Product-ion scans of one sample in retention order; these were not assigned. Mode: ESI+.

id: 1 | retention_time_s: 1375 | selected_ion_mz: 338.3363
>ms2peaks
95.080 : 1365
96.093 : 789
100.077 : 641
107.082 : 1776
109.095 : 987
111.065 : 559
121.093 : 674
135.140 : 559
282.265 : 954
303.299 : 4177
304.295 : 526
321.314 : 4968
322.258 : 608
338.334 : 9999

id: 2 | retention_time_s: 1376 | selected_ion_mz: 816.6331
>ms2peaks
98.989 : 977
115.065 : 977
117.087 : 1034
297.298 : 1034
341.335 : 2549
385.383 : 996
430.232 : 996
577.520 : 1609
620.422 : 1016
760.587 : 1609
761.584 : 2126
799.575 : 2413
800.584 : 3486
816.626 : 9999

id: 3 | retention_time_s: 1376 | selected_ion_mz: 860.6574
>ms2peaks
133.085 : 7167
284.992 : 6791
338.133 : 5849
386.341 : 5659
415.224 : 8300
474.233 : 6415
478.297 : 9999
518.482 : 7548
572.374 : 8300
586.268 : 8490
607.317 : 5849
754.586 : 6225
844.885 : 8490
845.587 : 7734

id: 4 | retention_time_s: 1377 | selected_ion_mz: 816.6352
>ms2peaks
117.088 : 1282
577.511 : 2510
578.492 : 1477
580.405 : 871
738.498 : 818
758.584 : 818
760.585 : 2597
761.574 : 1726
784.557 : 943
799.590 : 1477
800.603 : 5141
801.603 : 1157
802.610 : 925
816.638 : 9999

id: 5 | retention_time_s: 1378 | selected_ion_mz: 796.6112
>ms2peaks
111.107 : 405
124.997 : 646
184.091 : 1510
258.165 : 460
319.203 : 416
341.296 : 427
510.282 : 394
570.407 : 394
656.568 : 503
739.453 : 536
740.439 : 492
753.510 : 405
767.851 : 449
796.622 : 9999

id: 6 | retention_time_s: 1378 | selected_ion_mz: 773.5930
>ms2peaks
104.099 : 396
111.134 : 383
124.993 : 684
134.089 : 294
184.077 : 321
341.359 : 287
349.261 : 335
355.058 : 294
496.338 : 342
650.488 : 328
755.589 : 526
756.561 : 1237
757.534 : 431
773.599 : 9999

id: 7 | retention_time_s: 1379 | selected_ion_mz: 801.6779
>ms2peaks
104.100 : 1412
117.059 : 942
124.997 : 847
184.078 : 1544
313.284 : 1318
489.229 : 810
559.430 : 829
621.491 : 1431
744.563 : 961
745.490 : 1356
747.436 : 810
767.462 : 791
790.539 : 829
801.683 : 9999

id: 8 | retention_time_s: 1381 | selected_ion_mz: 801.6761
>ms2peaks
100.021 : 761
121.091 : 640
184.070 : 2734
265.320 : 761
268.089 : 986
327.980 : 813
387.277 : 640
502.316 : 623
651.722 : 917
743.545 : 640
745.486 : 1937
784.623 : 1177
792.113 : 709
801.674 : 9999

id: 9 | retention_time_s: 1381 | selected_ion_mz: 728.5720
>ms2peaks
104.097 : 594
124.997 : 2261
184.075 : 950
337.266 : 2527
338.276 : 479
341.334 : 793
392.287 : 1204
459.283 : 458
460.272 : 454
587.523 : 865
588.522 : 432
711.554 : 3813
712.549 : 920
728.569 : 9999

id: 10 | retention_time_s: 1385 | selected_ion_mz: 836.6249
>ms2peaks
116.988 : 1723
184.058 : 1261
305.974 : 1384
336.125 : 1446
470.311 : 1507
506.348 : 1323
652.609 : 1631
653.614 : 1138
654.587 : 1969
735.580 : 1323
776.214 : 1169
778.608 : 1538
782.575 : 2307
836.628 : 9999

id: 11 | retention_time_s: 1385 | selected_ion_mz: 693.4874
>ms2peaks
117.088 : 6196
124.999 : 4179
319.215 : 4030
331.257 : 4328
342.749 : 5297
435.292 : 5673
470.316 : 5746
493.327 : 9325
586.411 : 9999
627.368 : 4030
644.457 : 9027
660.453 : 5000
675.443 : 7460
691.555 : 4179

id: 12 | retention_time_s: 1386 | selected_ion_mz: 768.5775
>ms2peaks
95.077 : 153
98.978 : 123
104.102 : 351
124.995 : 1173
184.071 : 1125
330.270 : 146
341.297 : 426
627.528 : 3672
628.534 : 1695
629.540 : 476
630.547 : 141
755.576 : 126
766.550 : 245
768.581 : 9999

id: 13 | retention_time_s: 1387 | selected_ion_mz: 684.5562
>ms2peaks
297.306 : 469
309.177 : 398
341.337 : 824
353.207 : 462
385.364 : 511
386.360 : 391
415.249 : 625
605.391 : 561
623.485 : 490
629.855 : 391
667.527 : 6972
668.529 : 2414
669.547 : 582
684.551 : 9999

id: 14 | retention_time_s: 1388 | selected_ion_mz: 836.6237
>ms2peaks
98.977 : 1418
111.077 : 1317
125.027 : 1149
337.013 : 912
424.170 : 2837
448.247 : 1047
632.591 : 1014
654.576 : 1791
657.478 : 1216
686.347 : 1014
755.559 : 1014
780.546 : 1182
781.541 : 1014
836.630 : 9999

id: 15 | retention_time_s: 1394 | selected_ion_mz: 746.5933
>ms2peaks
98.979 : 929
104.097 : 718
124.999 : 680
184.069 : 1134
547.315 : 748
603.525 : 2041
604.520 : 869
605.544 : 1632
606.543 : 1293
646.378 : 537
727.533 : 529
743.544 : 1776
744.574 : 3742
746.590 : 9999

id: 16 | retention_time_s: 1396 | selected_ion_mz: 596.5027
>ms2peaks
133.079 : 641
309.195 : 820
327.195 : 3845
341.333 : 1490
343.323 : 790
385.349 : 1445
491.409 : 820
561.524 : 715
579.473 : 9999
580.480 : 3830
581.509 : 939
582.475 : 701
594.388 : 641
596.506 : 3696

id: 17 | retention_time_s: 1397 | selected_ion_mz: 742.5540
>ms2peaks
98.980 : 937
104.100 : 456
124.998 : 418
184.064 : 835
451.290 : 335
603.507 : 1564
604.536 : 487
605.537 : 772
681.320 : 310
728.539 : 329
739.699 : 544
740.500 : 2690
740.704 : 532
742.553 : 9999

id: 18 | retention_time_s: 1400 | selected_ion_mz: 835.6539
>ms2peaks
98.972 : 3877
104.105 : 2397
124.999 : 2245
461.724 : 2602
464.498 : 1887
571.197 : 2245
652.566 : 2448
653.601 : 3928
654.528 : 2448
661.480 : 1990
777.471 : 1938
777.618 : 2092
778.609 : 2959
835.661 : 9999

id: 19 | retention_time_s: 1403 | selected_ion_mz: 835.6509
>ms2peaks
66.963 : 8046
184.059 : 2932
311.298 : 2780
455.389 : 2406
498.315 : 4963
536.174 : 2481
582.292 : 2556
596.325 : 3459
652.589 : 2707
653.585 : 3608
779.598 : 3759
807.780 : 2856
820.530 : 3984
835.644 : 9999

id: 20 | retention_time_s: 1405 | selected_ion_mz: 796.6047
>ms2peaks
104.097 : 814
184.069 : 3916
384.031 : 610
522.235 : 729
655.560 : 712
657.529 : 1373
738.503 : 1186
739.451 : 2051
754.332 : 695
755.539 : 627
780.547 : 729
781.503 : 712
786.597 : 678
796.602 : 9999

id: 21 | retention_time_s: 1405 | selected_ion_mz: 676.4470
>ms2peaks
99.043 : 375
104.097 : 651
124.993 : 850
184.079 : 391
536.384 : 375
613.367 : 521
631.452 : 367
632.427 : 444
659.403 : 1577
660.442 : 903
661.441 : 490
663.435 : 498
674.429 : 1355
676.449 : 9999

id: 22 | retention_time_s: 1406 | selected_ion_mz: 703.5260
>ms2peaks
104.104 : 942
124.997 : 1274
184.078 : 599
299.732 : 654
355.274 : 543
397.366 : 532
503.291 : 2428
563.520 : 1108
570.293 : 1108
670.406 : 532
700.487 : 2384
701.474 : 3659
701.660 : 842
703.527 : 9999

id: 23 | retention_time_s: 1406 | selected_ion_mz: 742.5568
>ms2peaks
104.102 : 735
109.122 : 433
124.996 : 1323
184.065 : 1127
337.268 : 409
603.530 : 6137
604.539 : 2254
605.539 : 1119
667.437 : 384
721.907 : 531
723.446 : 466
738.270 : 384
740.501 : 2859
742.546 : 9999

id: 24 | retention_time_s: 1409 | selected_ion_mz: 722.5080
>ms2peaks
115.069 : 4074
124.993 : 4592
284.704 : 5405
285.209 : 3332
291.206 : 3296
435.291 : 4628
528.367 : 4851
578.496 : 4221
579.504 : 5000
584.411 : 3667
702.482 : 4443
703.454 : 4443
719.579 : 4704
720.550 : 9999

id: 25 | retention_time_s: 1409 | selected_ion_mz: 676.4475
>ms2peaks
184.069 : 768
306.342 : 321
384.176 : 400
393.251 : 384
419.296 : 353
620.401 : 549
659.456 : 462
660.423 : 478
661.443 : 729
661.659 : 360
662.436 : 1089
674.457 : 439
674.621 : 329
676.444 : 9999

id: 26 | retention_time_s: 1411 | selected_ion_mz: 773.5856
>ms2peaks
104.104 : 198
124.995 : 731
184.081 : 382
337.284 : 170
385.265 : 735
392.296 : 518
508.256 : 330
634.434 : 212
635.495 : 179
643.332 : 160
644.398 : 320
703.465 : 188
743.518 : 193
773.587 : 9999

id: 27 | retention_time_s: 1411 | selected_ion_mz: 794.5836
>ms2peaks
99.073 : 360
124.990 : 600
133.114 : 454
184.064 : 720
365.051 : 377
466.829 : 386
514.723 : 368
593.400 : 377
653.543 : 4001
654.541 : 2605
655.552 : 1620
702.486 : 420
781.587 : 557
794.586 : 9999

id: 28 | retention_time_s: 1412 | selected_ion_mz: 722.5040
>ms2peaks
284.696 : 5620
377.236 : 6235
395.255 : 5283
425.305 : 5507
470.338 : 5449
493.334 : 5620
528.362 : 9999
529.368 : 7529
587.404 : 6293
702.472 : 5898
703.464 : 7807
719.568 : 9491
720.540 : 5732
722.497 : 5283

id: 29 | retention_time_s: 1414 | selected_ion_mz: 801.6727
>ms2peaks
119.108 : 914
124.988 : 2492
137.981 : 1080
184.061 : 1938
418.309 : 859
504.340 : 1219
564.185 : 997
592.281 : 1136
746.466 : 1412
758.512 : 1191
784.737 : 1329
788.057 : 914
798.517 : 886
801.666 : 9999

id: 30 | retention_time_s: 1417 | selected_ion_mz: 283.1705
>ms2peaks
74.930 : 4106
113.006 : 6249
116.039 : 8036
117.048 : 9999
119.076 : 8393
122.991 : 6606
144.066 : 9462
249.914 : 5000
255.848 : 3571
258.149 : 4284

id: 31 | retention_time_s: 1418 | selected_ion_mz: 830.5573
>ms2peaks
99.074 : 726
104.106 : 867
341.301 : 1008
452.216 : 948
484.285 : 685
491.358 : 806
595.366 : 705
622.374 : 806
636.484 : 846
652.578 : 1008
676.486 : 786
701.509 : 927
773.570 : 1028
830.553 : 9999

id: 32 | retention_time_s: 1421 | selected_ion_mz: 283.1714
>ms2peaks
106.069 : 9638
118.043 : 5092
125.011 : 6908
131.050 : 9999
133.077 : 8363
240.204 : 3274
255.063 : 6181
269.034 : 6908
281.096 : 6728

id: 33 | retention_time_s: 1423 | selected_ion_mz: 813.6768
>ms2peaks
104.099 : 655
124.996 : 1382
184.075 : 1997
265.257 : 192
291.197 : 220
330.891 : 204
341.311 : 200
394.348 : 196
563.412 : 240
758.557 : 503
796.650 : 463
797.509 : 208
797.674 : 335
813.671 : 9999

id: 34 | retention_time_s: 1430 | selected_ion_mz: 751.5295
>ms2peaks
313.718 : 6493
371.763 : 4973
377.236 : 5917
389.306 : 7226
390.299 : 4606
435.286 : 8168
493.347 : 5707
528.371 : 9999
586.414 : 9999
613.534 : 7748
644.454 : 5654
702.474 : 5551
748.582 : 8168
749.594 : 4973

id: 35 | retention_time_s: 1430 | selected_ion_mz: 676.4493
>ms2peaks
98.976 : 482
111.075 : 279
124.997 : 913
184.078 : 450
336.970 : 260
520.797 : 317
579.518 : 285
616.486 : 273
659.372 : 349
661.431 : 1389
662.418 : 793
674.422 : 1705
674.646 : 266
676.447 : 9999

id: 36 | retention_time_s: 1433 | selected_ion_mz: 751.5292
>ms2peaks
118.090 : 3855
279.179 : 4448
284.698 : 3899
349.258 : 3686
389.300 : 5634
395.266 : 6357
470.339 : 3686
512.328 : 3728
528.351 : 3645
529.359 : 5297
644.444 : 9999
690.442 : 3686
748.576 : 4111
749.551 : 4619

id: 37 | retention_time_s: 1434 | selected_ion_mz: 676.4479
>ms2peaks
109.098 : 582
124.997 : 2138
184.068 : 1090
308.281 : 633
328.777 : 509
484.468 : 488
549.538 : 550
661.422 : 1714
662.417 : 529
664.393 : 446
673.402 : 529
674.431 : 4069
674.609 : 582
676.447 : 9999

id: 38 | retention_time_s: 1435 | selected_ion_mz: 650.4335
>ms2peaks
98.980 : 183
104.108 : 157
124.996 : 205
184.072 : 517
296.330 : 146
326.298 : 149
497.335 : 115
507.401 : 135
571.357 : 126
605.399 : 233
633.398 : 863
634.397 : 377
648.408 : 346
650.435 : 9999

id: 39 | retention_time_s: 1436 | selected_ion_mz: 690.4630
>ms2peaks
104.106 : 157
124.995 : 787
126.018 : 110
127.000 : 119
184.069 : 555
503.319 : 263
627.406 : 126
673.457 : 153
674.395 : 187
675.443 : 326
676.438 : 281
687.468 : 180
688.451 : 187
690.461 : 9999

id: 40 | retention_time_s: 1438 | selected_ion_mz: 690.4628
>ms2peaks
104.099 : 127
125.005 : 307
184.076 : 544
351.735 : 103
434.220 : 97
503.293 : 120
645.417 : 99
665.505 : 107
673.446 : 256
674.427 : 144
675.442 : 537
676.440 : 183
688.498 : 384
690.463 : 9999

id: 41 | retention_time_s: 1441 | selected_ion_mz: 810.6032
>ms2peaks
104.099 : 3863
107.080 : 888
117.087 : 1239
125.009 : 2645
184.072 : 9999
342.747 : 992
503.319 : 765
653.556 : 847
703.450 : 785
708.474 : 888
759.498 : 888
795.649 : 1694
796.557 : 1012
807.477 : 765

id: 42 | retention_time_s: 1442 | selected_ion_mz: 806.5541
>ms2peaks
104.105 : 7553
117.090 : 2832
308.243 : 2661
349.250 : 2189
451.224 : 1931
591.412 : 2189
596.513 : 2661
623.545 : 1931
650.436 : 9999
651.436 : 9955
652.459 : 2146
690.469 : 2361
780.543 : 2876
806.552 : 9872

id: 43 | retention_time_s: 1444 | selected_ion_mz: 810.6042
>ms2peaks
98.981 : 1365
124.996 : 9999
128.109 : 1671
184.074 : 4150
264.265 : 1308
400.654 : 1003
425.471 : 1031
431.260 : 1225
493.498 : 1615
573.329 : 1114
627.535 : 1894
760.521 : 1225
795.624 : 1727
810.601 : 9667

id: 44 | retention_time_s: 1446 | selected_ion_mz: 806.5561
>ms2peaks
124.994 : 4897
175.129 : 2571
184.070 : 2448
416.195 : 2163
570.361 : 1999
626.565 : 4245
650.440 : 9999
651.436 : 9794
652.430 : 2163
657.512 : 1919
691.476 : 3999
750.547 : 1999
780.564 : 1959
806.568 : 6733

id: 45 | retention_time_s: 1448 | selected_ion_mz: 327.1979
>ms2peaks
133.092 : 3552
226.939 : 1028
279.052 : 3925
283.178 : 9999
284.297 : 2524
291.177 : 1869

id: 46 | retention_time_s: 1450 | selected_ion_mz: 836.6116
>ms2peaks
104.098 : 1697
107.115 : 2121
287.758 : 1455
308.717 : 3152
360.110 : 1576
391.366 : 1758
541.430 : 1697
613.585 : 1758
777.627 : 2060
780.484 : 2788
820.812 : 2242
822.555 : 2485
832.991 : 1515
836.614 : 9999

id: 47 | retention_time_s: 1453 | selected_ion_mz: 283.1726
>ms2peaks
103.046 : 9999
113.443 : 2391
116.045 : 5434
257.090 : 8261

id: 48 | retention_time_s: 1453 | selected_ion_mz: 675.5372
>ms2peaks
86.097 : 316
104.101 : 1622
105.103 : 393
124.994 : 2311
125.991 : 274
184.069 : 2240
459.264 : 555
523.351 : 302
657.497 : 281
658.540 : 751
661.432 : 471
673.422 : 351
673.564 : 274
675.533 : 9999

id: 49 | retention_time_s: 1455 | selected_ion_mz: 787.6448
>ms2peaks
98.975 : 168
124.993 : 745
184.069 : 1078
188.968 : 186
283.140 : 182
438.679 : 191
503.348 : 186
548.387 : 186
732.536 : 186
769.623 : 200
769.772 : 222
771.559 : 364
780.560 : 253
787.644 : 9999

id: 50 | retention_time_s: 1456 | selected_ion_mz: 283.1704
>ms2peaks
91.044 : 9999
109.112 : 4736
123.914 : 5790
152.058 : 9735
233.904 : 6576
245.900 : 2632

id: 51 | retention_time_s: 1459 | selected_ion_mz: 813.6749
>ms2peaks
98.983 : 413
124.998 : 554
184.070 : 958
185.072 : 206
343.241 : 231
516.859 : 210
556.800 : 206
684.473 : 255
702.503 : 239
758.551 : 9999
759.572 : 1799
760.564 : 279
806.401 : 271
813.669 : 3911

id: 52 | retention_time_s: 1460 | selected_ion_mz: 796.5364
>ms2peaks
98.978 : 324
184.073 : 718
284.685 : 446
358.305 : 350
407.286 : 377
535.310 : 324
655.552 : 1786
656.566 : 1120
737.445 : 1532
738.441 : 1603
739.472 : 412
754.593 : 324
781.539 : 412
796.526 : 9999

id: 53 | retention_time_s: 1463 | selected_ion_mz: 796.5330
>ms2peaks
95.082 : 621
162.983 : 417
305.977 : 376
311.710 : 376
465.337 : 409
614.667 : 417
655.566 : 1242
656.560 : 1830
737.431 : 989
738.442 : 842
758.567 : 678
780.536 : 866
781.546 : 1037
796.529 : 9999

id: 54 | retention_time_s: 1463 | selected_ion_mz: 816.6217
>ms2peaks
109.098 : 577
120.962 : 521
125.003 : 488
343.233 : 466
635.473 : 577
758.562 : 4917
759.567 : 9999
759.787 : 655
760.568 : 2164
760.813 : 832
761.554 : 854
780.547 : 810
799.675 : 677
800.564 : 644

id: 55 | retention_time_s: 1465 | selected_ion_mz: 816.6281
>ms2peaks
104.103 : 793
115.075 : 851
125.038 : 793
133.109 : 765
285.203 : 765
287.170 : 664
331.252 : 736
465.332 : 1197
758.564 : 8153
759.574 : 9999
760.568 : 3664
761.594 : 1428
780.546 : 851
800.574 : 1097

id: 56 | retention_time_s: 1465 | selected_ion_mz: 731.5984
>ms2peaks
124.995 : 743
184.070 : 616
265.259 : 479
547.320 : 508
560.360 : 459
633.399 : 430
711.558 : 567
712.551 : 606
713.554 : 567
715.476 : 635
728.498 : 928
728.616 : 528
729.480 : 2336
731.592 : 9999

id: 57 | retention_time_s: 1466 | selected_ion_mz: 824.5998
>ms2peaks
117.083 : 9999
299.743 : 8944
308.233 : 5527
347.229 : 5922
349.241 : 6445
378.248 : 6313
409.294 : 6186
545.519 : 6054
555.383 : 6054
592.371 : 5527
619.396 : 7236
650.409 : 5922
681.779 : 5922
760.524 : 5922

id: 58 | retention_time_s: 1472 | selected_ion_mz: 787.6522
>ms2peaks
124.997 : 893
184.070 : 397
185.065 : 436
329.285 : 212
363.116 : 179
395.095 : 207
459.284 : 173
476.087 : 179
504.243 : 168
591.374 : 184
603.523 : 514
648.419 : 168
756.539 : 201
787.645 : 9999

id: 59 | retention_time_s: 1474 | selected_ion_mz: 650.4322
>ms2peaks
86.100 : 118
98.991 : 114
104.102 : 178
123.072 : 89
124.995 : 508
147.110 : 120
184.075 : 182
285.975 : 112
296.298 : 97
430.328 : 133
465.326 : 133
572.568 : 100
648.428 : 977
650.432 : 9999

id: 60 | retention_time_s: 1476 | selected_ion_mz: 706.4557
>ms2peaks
124.990 : 450
258.102 : 326
479.811 : 385
619.431 : 355
650.416 : 427
661.469 : 385
664.446 : 420
687.441 : 1783
688.443 : 1173
689.453 : 9999
690.463 : 4260
691.483 : 498
703.516 : 539
704.467 : 1451

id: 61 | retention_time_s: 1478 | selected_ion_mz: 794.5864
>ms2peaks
124.996 : 1127
184.078 : 695
231.172 : 451
261.708 : 545
637.066 : 498
655.559 : 620
656.551 : 460
723.500 : 479
737.429 : 1953
738.433 : 807
758.549 : 1080
759.559 : 1080
780.534 : 760
794.587 : 9999

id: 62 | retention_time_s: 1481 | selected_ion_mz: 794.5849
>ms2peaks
95.084 : 638
108.075 : 604
109.095 : 752
292.209 : 490
367.200 : 581
475.015 : 490
493.040 : 547
589.508 : 490
655.570 : 1891
737.443 : 718
758.527 : 1241
780.538 : 2186
781.547 : 547
794.580 : 9999

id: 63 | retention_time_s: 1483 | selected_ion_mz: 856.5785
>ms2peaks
102.084 : 4167
268.005 : 4917
318.006 : 3249
321.997 : 3999
331.205 : 3501
411.191 : 5834
586.227 : 3667
622.405 : 3415
653.524 : 3916
744.355 : 3584
758.554 : 9999
762.270 : 4582
765.486 : 3584
798.508 : 4499

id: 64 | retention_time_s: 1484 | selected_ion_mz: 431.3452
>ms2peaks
93.061 : 823
144.083 : 1362
165.088 : 1543
291.290 : 874
315.251 : 1208
333.249 : 1028
362.258 : 900
372.278 : 745
389.292 : 1105
413.302 : 771
415.247 : 2776
429.321 : 1722
429.393 : 951
431.347 : 9999

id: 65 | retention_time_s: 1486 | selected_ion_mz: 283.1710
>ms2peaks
89.049 : 2156
133.082 : 9999
138.005 : 4138
204.092 : 3964
280.111 : 4138

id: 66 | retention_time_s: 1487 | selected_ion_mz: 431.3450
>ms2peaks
91.057 : 989
110.069 : 912
137.092 : 817
151.069 : 1236
163.112 : 798
263.174 : 989
303.212 : 798
311.279 : 1103
361.272 : 1083
368.776 : 817
413.334 : 1045
415.249 : 2129
429.372 : 3630
431.348 : 9999

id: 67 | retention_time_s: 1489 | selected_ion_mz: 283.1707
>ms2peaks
91.047 : 5356
117.049 : 8749
133.079 : 7143
139.000 : 4821
255.059 : 4821
257.084 : 9999
281.077 : 7143

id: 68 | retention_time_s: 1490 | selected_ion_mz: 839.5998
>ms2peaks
115.091 : 6249
266.131 : 5624
281.092 : 5497
286.200 : 5751
291.732 : 6122
331.147 : 5000
339.205 : 5873
359.198 : 6122
475.281 : 5126
570.298 : 5751
646.500 : 5000
703.484 : 5000
707.414 : 9999
803.516 : 5873

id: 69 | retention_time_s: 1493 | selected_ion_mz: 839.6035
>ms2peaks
174.154 : 4284
177.150 : 4909
285.209 : 4106
287.185 : 3928
291.202 : 4465
367.263 : 4106
531.337 : 4106
533.354 : 4731
588.407 : 5712
591.351 : 5805
600.373 : 4106
649.586 : 4465
707.432 : 9999
766.524 : 6786

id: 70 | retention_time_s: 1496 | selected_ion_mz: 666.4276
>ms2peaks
184.077 : 2450
478.335 : 2729
537.335 : 7807
550.335 : 2112
569.337 : 2450
578.370 : 2270
594.412 : 2131
621.425 : 1972
622.432 : 2311
647.410 : 7729
648.412 : 8544
649.422 : 9999
650.425 : 2270
664.448 : 4262

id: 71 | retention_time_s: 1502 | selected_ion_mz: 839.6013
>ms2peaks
137.170 : 8568
359.202 : 7382
417.238 : 6904
436.307 : 9521
523.218 : 8808
571.272 : 6664
573.642 : 6904
591.441 : 9999
592.405 : 8568
656.474 : 7143
707.477 : 8808
745.498 : 7382
763.548 : 7382
824.534 : 9760

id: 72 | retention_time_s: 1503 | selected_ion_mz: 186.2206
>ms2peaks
97.072 : 2126
108.030 : 3857
128.131 : 3386
129.836 : 1889
130.154 : 9999
131.168 : 2519
132.082 : 1732

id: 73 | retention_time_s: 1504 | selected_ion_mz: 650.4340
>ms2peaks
98.976 : 327
104.101 : 381
105.107 : 208
124.996 : 504
184.069 : 330
198.916 : 242
270.698 : 208
277.206 : 191
307.255 : 191
635.381 : 250
647.479 : 212
648.421 : 1725
648.630 : 246
650.434 : 9999

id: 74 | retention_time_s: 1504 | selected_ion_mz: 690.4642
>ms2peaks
124.992 : 588
126.995 : 179
184.078 : 280
367.250 : 175
438.492 : 175
449.716 : 230
452.260 : 284
503.302 : 342
504.305 : 311
560.441 : 198
675.421 : 323
687.520 : 171
688.462 : 1600
690.464 : 9999

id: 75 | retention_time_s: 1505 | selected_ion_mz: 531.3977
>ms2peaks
101.067 : 4279
102.125 : 1159
104.996 : 9623
107.083 : 841
273.188 : 1009
291.180 : 1551
293.201 : 785
331.267 : 767
345.211 : 6074
389.260 : 9999
390.290 : 1365
391.274 : 4841
431.360 : 1066
531.395 : 1589

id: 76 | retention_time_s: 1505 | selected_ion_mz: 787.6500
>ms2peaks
124.998 : 1306
294.144 : 684
331.284 : 561
341.291 : 415
397.286 : 464
441.967 : 415
522.278 : 525
591.357 : 708
603.503 : 928
607.388 : 537
647.390 : 427
670.045 : 793
761.351 : 439
787.644 : 9999

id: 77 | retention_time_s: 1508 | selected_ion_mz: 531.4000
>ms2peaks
91.051 : 1225
101.066 : 8798
105.005 : 3349
291.189 : 1800
345.196 : 4150
361.240 : 1175
389.269 : 9999
390.255 : 1150
391.260 : 3225
392.301 : 1125
431.338 : 3774
458.348 : 1025
459.097 : 1100
531.392 : 2350

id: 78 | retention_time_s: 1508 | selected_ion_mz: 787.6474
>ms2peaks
104.097 : 625
105.099 : 687
146.970 : 625
184.140 : 953
276.141 : 609
282.019 : 578
298.745 : 734
309.301 : 578
685.317 : 672
738.477 : 609
753.600 : 719
769.622 : 609
772.518 : 594
787.655 : 9999

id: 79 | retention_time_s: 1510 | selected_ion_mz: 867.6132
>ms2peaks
117.082 : 4397
273.195 : 4397
285.195 : 7304
295.322 : 4043
417.225 : 5107
429.818 : 6098
454.283 : 4538
511.344 : 6171
528.362 : 4043
533.299 : 6030
644.448 : 3972
760.500 : 4326
765.480 : 9999
823.544 : 7377

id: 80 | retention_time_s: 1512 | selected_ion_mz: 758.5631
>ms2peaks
104.103 : 246
124.997 : 1248
125.997 : 73
184.075 : 1097
758.560 : 9999

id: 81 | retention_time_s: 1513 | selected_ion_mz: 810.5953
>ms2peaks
86.087 : 1092
98.974 : 3051
104.097 : 1365
124.997 : 4316
184.078 : 3325
307.972 : 992
309.300 : 1017
324.220 : 843
365.314 : 992
411.244 : 1042
525.401 : 843
780.439 : 868
808.554 : 1116
810.585 : 9999

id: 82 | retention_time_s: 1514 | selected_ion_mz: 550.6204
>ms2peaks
104.105 : 152
273.232 : 145
298.344 : 1402
299.342 : 257
309.296 : 126
318.052 : 152
322.987 : 173
355.204 : 173
411.251 : 441
509.248 : 434
511.225 : 228
535.459 : 242
547.484 : 206
550.622 : 9999

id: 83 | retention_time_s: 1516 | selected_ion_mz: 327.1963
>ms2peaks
128.160 : 1102
133.935 : 2033
198.188 : 3388
255.063 : 4067
280.072 : 1102
281.103 : 4321
283.020 : 763
283.172 : 9999
284.172 : 2541
287.881 : 2712
291.107 : 4831
312.080 : 1780
312.951 : 1440
314.082 : 2287

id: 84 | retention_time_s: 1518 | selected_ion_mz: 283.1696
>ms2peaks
91.052 : 7114
133.088 : 6152
137.998 : 6728
154.045 : 9999
257.064 : 1346
281.167 : 8651

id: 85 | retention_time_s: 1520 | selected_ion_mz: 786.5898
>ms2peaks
101.056 : 981
104.098 : 613
117.091 : 788
124.995 : 2066
125.993 : 771
184.069 : 1769
603.518 : 648
689.455 : 858
690.476 : 613
716.338 : 683
769.547 : 1349
771.549 : 718
772.569 : 1261
786.596 : 9999

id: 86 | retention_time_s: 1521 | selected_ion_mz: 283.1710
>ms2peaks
124.107 : 9999
133.075 : 9755
257.972 : 2683

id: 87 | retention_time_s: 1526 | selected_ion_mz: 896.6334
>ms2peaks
121.063 : 5263
287.196 : 4736
301.148 : 4526
309.229 : 5263
314.224 : 5156
338.219 : 4736
359.178 : 5580
417.249 : 9999
418.227 : 4316
475.276 : 7367
533.340 : 6313
649.399 : 4946
765.476 : 8632
819.589 : 4316

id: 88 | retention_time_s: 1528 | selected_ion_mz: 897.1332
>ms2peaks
276.188 : 2937
291.209 : 2656
295.142 : 2866
417.246 : 2656
493.326 : 3427
494.329 : 2727
533.319 : 9999
534.311 : 5595
543.733 : 2798
545.361 : 3357
591.375 : 3496
593.367 : 2517
689.406 : 2798
823.526 : 2447

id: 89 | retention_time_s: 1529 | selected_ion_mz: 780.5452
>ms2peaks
109.105 : 343
119.091 : 310
262.201 : 396
309.201 : 363
313.711 : 297
442.246 : 310
575.504 : 528
576.549 : 330
597.473 : 442
598.471 : 396
713.348 : 317
721.470 : 1116
722.557 : 370
780.548 : 9999

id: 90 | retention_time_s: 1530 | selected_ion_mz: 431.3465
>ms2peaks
95.080 : 786
96.075 : 498
121.063 : 521
145.079 : 587
167.065 : 941
291.187 : 1019
319.221 : 964
347.257 : 842
361.271 : 554
375.271 : 720
377.271 : 631
416.251 : 720
429.318 : 620
431.350 : 9999

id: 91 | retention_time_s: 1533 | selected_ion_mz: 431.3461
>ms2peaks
103.041 : 842
112.121 : 842
121.094 : 861
131.078 : 842
137.052 : 978
251.162 : 959
263.151 : 861
311.091 : 959
375.255 : 939
387.180 : 939
413.339 : 1056
415.238 : 1448
429.368 : 1545
431.344 : 9999

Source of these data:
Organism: Homo sapiens
Acquired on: micrOTOF-Q II
Run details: method: reverse phase C18, ESI positive, micrOTOF-Q II; clinical group: COVID-19 (SARS-CoV-2), hospitalized; material: blood; extract: acetonitrile-methanol (1:1)
Data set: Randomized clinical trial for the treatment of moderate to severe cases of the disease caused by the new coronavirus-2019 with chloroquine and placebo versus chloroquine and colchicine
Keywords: SARS-CoV-2, Covid-19, chloroquine, colchicine, CoronaMassKB
